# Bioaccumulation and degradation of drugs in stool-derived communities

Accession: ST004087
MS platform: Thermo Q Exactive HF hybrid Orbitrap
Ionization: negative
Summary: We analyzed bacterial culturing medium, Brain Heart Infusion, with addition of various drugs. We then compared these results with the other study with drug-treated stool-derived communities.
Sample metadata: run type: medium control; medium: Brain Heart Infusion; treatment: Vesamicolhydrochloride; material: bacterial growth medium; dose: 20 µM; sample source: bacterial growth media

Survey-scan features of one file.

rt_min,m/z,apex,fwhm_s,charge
0.73,256.065,1.6e5,6,-
0.73,417.200,1.6e5,5,-
0.73,174.002,1.3e5,2,-
0.73,187.042,1.4e6,2,-
0.73,188.949,9.6e5,3,-
0.73,209.066,4.4e5,3,-
0.73,292.115,3.4e5,3,-
0.73,144.959,2.1e5,3,-
0.73,112.040,2.1e5,4,-
0.73,343.126,1.3e5,4,-
0.74,68.995,1.5e6,23,-
0.74,175.061,6.1e5,8,-
0.74,216.056,5.8e5,3,-
0.74,144.991,5.3e5,71,-
0.74,320.074,3.6e5,4,-
0.74,227.140,2.0e5,10,-
0.74,280.130,1.8e5,5,-
0.74,197.093,1.7e5,7,-
0.74,223.082,1.7e5,2,-
0.74,112.980,1.5e5,6,-
0.74,306.094,1.4e5,5,-
0.74,254.013,1.3e5,3,-
0.75,218.013,1.0e6,3,-
0.75,250.072,7.3e5,5,-
0.75,175.097,5.5e5,3,-
0.75,527.252,5.4e5,4,1
0.75,125.035,4.7e5,5,-
0.75,184.097,3.8e5,3,-
0.75,113.007,3.7e5,8,-
0.75,268.060,3.4e5,3,-
0.75,277.184,3.2e5,7,-
0.75,286.120,3.1e5,6,-
0.75,332.125,3.1e5,6,-
0.75,242.093,1.6e5,6,-
0.75,231.068,1.5e5,4,-
0.75,368.219,1.4e5,12,-
0.75,342.172,2.7e5,3,-
0.75,170.045,2.5e5,3,-
0.75,249.098,2.4e5,3,-
0.75,190.017,2.3e5,8,-
0.76,163.039,1.5e6,5,1
0.76,119.034,1.5e6,4,1
0.76,94.994,1.1e6,6,-
0.76,246.067,6.8e5,3,-
0.76,71.013,6.3e5,4,-
0.76,155.011,4.6e5,3,-
0.76,303.125,4.5e5,3,-
0.76,243.099,4.0e5,9,-
0.76,147.026,3.5e5,4,-
0.76,152.035,3.4e5,5,-
0.76,145.031,1.8e5,3,-
0.76,204.993,1.6e5,13,-
0.76,291.200,1.6e5,8,-
0.76,305.216,1.4e5,8,-
0.76,385.188,1.4e5,7,-
0.77,180.066,8.7e5,26,-
0.77,290.034,3.8e5,5,-
0.77,386.198,2.0e5,3,-
0.77,297.145,1.6e5,5,-
0.77,245.093,5.0e5,4,-
0.77,289.141,1.9e5,8,-
0.78,250.108,8.4e5,4,1
0.78,87.044,8.3e5,3,-
0.78,216.930,4.3e5,3,-
0.78,358.168,2.6e5,3,-
0.78,173.056,2.5e5,2,-
0.78,230.960,1.9e5,2,-
0.78,317.078,1.8e5,3,-
0.78,223.108,1.3e5,4,-
0.79,253.002,1.4e6,3,-
0.79,138.055,4.5e5,7,-
0.79,411.103,3.9e5,3,-
0.79,237.041,3.0e5,5,-
0.79,132.867,2.4e5,9,-
0.79,221.056,2.2e5,4,-
0.79,214.072,1.8e5,6,-
0.79,348.170,1.5e5,3,-
0.79,205.009,1.4e5,23,-
0.80,317.125,3.1e5,4,-
0.80,195.077,2.7e5,3,-
0.80,441.168,2.4e5,3,-
0.80,293.055,1.9e5,4,-
0.80,213.124,1.9e5,5,-
0.80,213.022,1.4e5,6,-
0.80,315.156,1.3e5,5,-
0.80,376.157,1.2e6,3,1
0.80,301.141,1.1e6,5,-
0.80,232.119,7.8e5,2,-
0.80,251.070,7.5e5,6,1
0.80,201.088,7.4e5,4,-
0.80,153.041,7.2e5,3,-
0.80,255.135,6.2e5,5,-
0.80,362.141,4.7e5,3,1
0.80,156.030,4.7e5,2,-
0.80,184.080,4.1e5,4,-
0.80,283.007,4.1e5,6,-
0.80,189.040,4.0e5,4,-
0.80,325.141,3.5e5,6,-
0.80,496.283,3.5e5,4,-
0.80,208.061,3.4e5,6,-
0.80,297.075,3.3e5,5,-
0.80,370.016,3.0e5,4,1
0.80,303.084,2.9e5,7,-
0.80,169.017,2.6e5,4,-
0.80,266.115,2.5e5,4,-
0.80,467.097,2.5e5,5,-
0.80,157.050,2.3e5,3,-
0.80,245.049,2.3e5,2,-
0.80,394.198,2.1e5,5,-
0.80,165.019,2.0e5,9,-
0.80,272.114,1.7e5,5,-
0.80,459.194,1.5e5,4,-
0.80,221.012,1.3e5,8,-
0.80,134.060,1.3e5,3,-
0.80,299.161,1.3e5,11,-
0.81,216.087,1.4e6,7,1
0.81,389.154,9.5e5,3,1
0.81,84.950,9.4e5,7,-
0.81,219.059,6.9e5,3,1
0.81,329.013,6.7e5,5,-
0.81,328.157,4.4e5,4,-
0.81,357.167,4.4e5,5,-
0.81,366.166,4.2e5,3,-
0.81,257.067,4.2e5,8,-
0.81,509.210,3.9e5,2,-
0.81,197.056,3.9e5,3,-
0.81,233.012,3.6e5,4,-
0.81,257.078,3.5e5,5,-
0.81,324.010,3.5e5,6,-
0.81,127.000,3.4e5,7,-
0.81,420.182,2.7e5,5,-
0.81,491.251,2.3e5,3,-
0.81,182.387,2.3e5,3,-
0.81,240.088,2.3e5,6,-
0.81,183.780,2.3e5,2,-
0.81,187.061,2.2e5,7,-
0.81,179.034,2.1e5,5,-
0.81,383.129,2.1e5,2,-
0.81,241.029,2.0e5,3,-
0.81,94.029,2.0e5,3,-
0.81,154.050,1.9e5,7,-
0.81,184.038,1.9e5,5,-
0.81,172.991,1.8e5,4,-
0.81,212.093,1.7e5,6,-
0.81,222.937,1.6e5,4,-
0.82,374.144,9.0e5,4,1
0.82,112.016,6.4e5,4,-
0.82,248.060,4.4e5,4,-
0.82,211.008,3.5e5,19,-
0.82,372.183,3.0e5,2,-
0.82,413.209,2.9e5,4,-
0.82,246.078,2.8e5,7,-
0.82,271.167,2.7e5,5,-
0.82,427.225,2.4e5,3,-
0.82,311.125,2.4e5,3,-
0.82,345.135,2.2e5,4,-
0.82,354.082,2.1e5,3,-
0.82,229.083,2.0e5,6,-
0.82,281.115,1.7e5,5,-
0.82,415.168,1.6e5,2,-
0.82,355.020,1.6e5,11,-
0.82,181.069,1.5e5,24,-
0.82,480.172,1.2e6,3,1
0.82,331.156,8.8e5,2,-
0.82,243.135,6.7e5,5,-
0.82,295.110,6.0e5,3,1
0.82,410.210,3.5e5,3,-
0.82,227.089,3.1e5,5,-
0.82,179.038,2.4e5,4,-
0.82,439.257,2.1e5,5,-
0.82,316.120,1.9e5,5,-
0.82,128.959,1.9e5,25,-
0.82,285.146,1.6e5,9,-
0.82,152.071,1.5e5,6,-
0.83,151.006,8.9e5,5,-
0.83,425.209,5.4e5,5,1
0.83,424.225,4.7e5,3,-
0.83,256.950,3.1e5,4,-
0.83,269.151,2.5e5,7,-
0.83,217.065,2.5e5,4,-
0.83,171.029,2.2e5,10,-
0.83,72.775,2.0e5,3,-
0.83,237.979,1.6e5,3,-
0.83,72.774,1.6e5,3,-
0.83,263.035,1.5e5,5,-
0.83,538.294,1.5e5,3,-
0.83,79.956,1.4e5,9,-
0.83,234.044,1.4e5,5,-
0.83,376.064,1.4e5,4,-
0.84,229.119,1.3e6,9,1
0.84,231.077,9.4e5,5,1
0.84,425.173,7.6e5,3,1
0.84,173.062,3.9e5,5,-
0.84,246.991,3.5e5,3,-
0.84,112.987,2.1e5,4,-
0.84,154.087,2.0e5,4,-
0.84,149.024,1.8e5,8,-
0.84,303.131,1.7e5,5,-
0.84,215.053,1.5e5,2,-
0.84,342.204,1.2e6,5,1
